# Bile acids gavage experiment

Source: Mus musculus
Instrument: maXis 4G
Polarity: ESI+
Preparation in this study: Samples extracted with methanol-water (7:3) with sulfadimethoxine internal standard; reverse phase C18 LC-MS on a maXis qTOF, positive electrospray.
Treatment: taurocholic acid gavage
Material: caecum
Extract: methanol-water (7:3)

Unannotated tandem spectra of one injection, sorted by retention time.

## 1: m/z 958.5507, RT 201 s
mass/charge | 187.1136 | 268.1624 | 287.1418 | 447.2750 | 458.2211 | 498.2693 | 599.2990 | 696.8357 | 955.4396 | 958.5611
Relative intensity | 85 | 115 | 67 | 75 | 82 | 91 | 78 | 67 | 84 | 999

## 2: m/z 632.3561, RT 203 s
mass/charge | 143.1211 | 171.1132 | 173.0932 | 197.1299 | 201.0894 | 215.1393 | 228.1361 | 244.1668 | 300.1551 | 341.2199
Relative intensity | 362 | 753 | 248 | 244 | 529 | 375 | 946 | 294 | 999 | 348

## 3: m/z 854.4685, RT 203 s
mass/charge | 538.2586 | 539.2657 | 555.2859 | 556.2905 | 651.3473 | 652.3456 | 668.3706 | 669.3728 | 670.3734 | 854.4756
Relative intensity | 332 | 135 | 522 | 132 | 368 | 127 | 999 | 303 | 123 | 253

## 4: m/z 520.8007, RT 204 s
mass/charge | 127.0892 | 128.0918 | 136.0769 | 155.0828 | 169.1360 | 197.1282 | 248.1597 | 252.1342 | 330.1639 | 413.2005
Relative intensity | 999 | 127 | 101 | 727 | 137 | 122 | 145 | 145 | 137 | 122

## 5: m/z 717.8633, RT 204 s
mass/charge | 186.0880 | 187.1059 | 271.1785 | 297.1539 | 299.1688 | 396.2194 | 568.7771 | 715.3949 | 716.3278 | 717.8655
Relative intensity | 999 | 182 | 206 | 195 | 578 | 232 | 337 | 162 | 186 | 362

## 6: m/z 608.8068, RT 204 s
mass/charge | 129.1066 | 136.0778 | 161.0935 | 183.1488 | 189.0884 | 211.1416 | 229.1557 | 298.1738 | 487.2837 | 601.3297
Relative intensity | 482 | 999 | 343 | 514 | 452 | 339 | 387 | 317 | 844 | 379

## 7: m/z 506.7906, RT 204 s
mass/charge | 86.1013 | 131.1212 | 136.0767 | 201.0867 | 214.1533 | 225.1237 | 242.1484 | 314.1693 | 331.2285 | 460.2773
Relative intensity | 235 | 378 | 205 | 169 | 173 | 384 | 999 | 319 | 213 | 251

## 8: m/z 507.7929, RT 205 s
mass/charge | 86.1020 | 131.1196 | 136.0804 | 147.1139 | 201.0886 | 225.1232 | 242.1489 | 260.1959 | 314.1711 | 331.2330
Relative intensity | 310 | 467 | 265 | 440 | 312 | 366 | 999 | 357 | 335 | 366

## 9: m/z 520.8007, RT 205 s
mass/charge | 127.0895 | 136.0775 | 155.0828 | 156.0854 | 169.1355 | 248.1595 | 252.1335 | 272.1581 | 330.1630 | 413.1991
Relative intensity | 999 | 123 | 866 | 129 | 114 | 149 | 191 | 165 | 146 | 162

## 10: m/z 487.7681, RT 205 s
mass/charge | 86.1021 | 120.0824 | 136.0779 | 171.1128 | 185.1653 | 213.1603 | 229.1535 | 231.1712 | 244.0921 | 259.1653
Relative intensity | 207 | 153 | 210 | 150 | 999 | 238 | 187 | 216 | 205 | 241

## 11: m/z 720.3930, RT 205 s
mass/charge | 186.0888 | 226.1230 | 297.1528 | 368.2297 | 396.2190 | 566.2947 | 584.3036 | 717.3501 | 718.3533 | 720.3917
Relative intensity | 336 | 188 | 454 | 200 | 498 | 244 | 169 | 162 | 266 | 999

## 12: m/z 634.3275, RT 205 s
mass/charge | 143.1205 | 171.1143 | 173.0945 | 173.1291 | 201.0860 | 201.1248 | 244.1667 | 284.1233 | 343.1591 | 632.3211
Relative intensity | 297 | 384 | 369 | 634 | 388 | 450 | 999 | 289 | 408 | 275
